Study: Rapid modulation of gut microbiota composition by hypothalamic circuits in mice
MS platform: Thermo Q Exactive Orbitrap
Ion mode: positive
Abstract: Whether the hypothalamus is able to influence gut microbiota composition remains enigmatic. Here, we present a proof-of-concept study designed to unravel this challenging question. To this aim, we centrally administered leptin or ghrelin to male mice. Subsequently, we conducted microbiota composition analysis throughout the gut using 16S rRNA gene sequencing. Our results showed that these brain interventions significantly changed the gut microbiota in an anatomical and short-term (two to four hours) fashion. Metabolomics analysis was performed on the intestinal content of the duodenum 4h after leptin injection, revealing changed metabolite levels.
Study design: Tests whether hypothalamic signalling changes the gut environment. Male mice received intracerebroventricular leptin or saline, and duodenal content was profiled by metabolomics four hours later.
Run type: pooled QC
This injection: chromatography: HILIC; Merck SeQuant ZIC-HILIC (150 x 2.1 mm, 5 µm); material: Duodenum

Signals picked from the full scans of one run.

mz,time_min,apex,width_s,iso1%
132.0952,11.23,4.4e5,16,-
90.0614,11.23,2.9e5,13,-
90.0485,11.23,2.4e5,13,-
132.1259,11.23,2.1e5,16,-
83.0405,11.23,2.1e5,32,-
304.1497,11.23,1.8e5,13,-
195.1227,11.23,1.4e5,45,-
110.0712,11.23,1.2e5,42,-
90.0455,11.23,1.2e5,19,-
90.0646,11.23,1.2e5,19,-
98.0600,11.23,8.9e4,86,-
285.1277,11.28,8.5e5,13,-
84.0574,11.28,5.7e5,35,-
87.0553,11.28,2.6e5,22,-
115.0502,11.28,2.4e5,13,-
116.0728,11.28,1.7e5,22,-
131.0897,11.28,1.6e5,42,-
108.0574,11.28,1.2e5,51,-
82.0526,11.28,1.1e5,16,-
300.2013,11.28,9.4e4,35,-
107.0604,11.28,9.2e4,54,-
90.0773,11.34,5.8e5,16,-
175.1074,11.34,3.3e5,19,-
132.0970,11.34,3.1e5,54,-
249.1553,11.34,1.8e5,13,-
688.1550,11.34,1.1e5,25,-
80.0368,11.34,9.0e4,74,-
119.0830,11.34,8.9e4,35,-
90.0375,11.34,8.3e4,19,-
245.1353,11.39,2.0e5,19,-
407.2281,11.39,1.7e5,22,-
363.1873,11.39,1.6e5,10,-
205.1182,11.44,4.1e5,13,-
156.9637,11.44,1.8e5,10,-
152.0540,11.44,1.2e5,26,-
134.1061,11.44,1.1e5,93,-
125.1073,11.44,9.8e4,23,-
139.1228,11.44,7.4e4,19,-
153.0658,11.44,6.5e4,13,-
184.0733,11.44,6.0e4,13,-
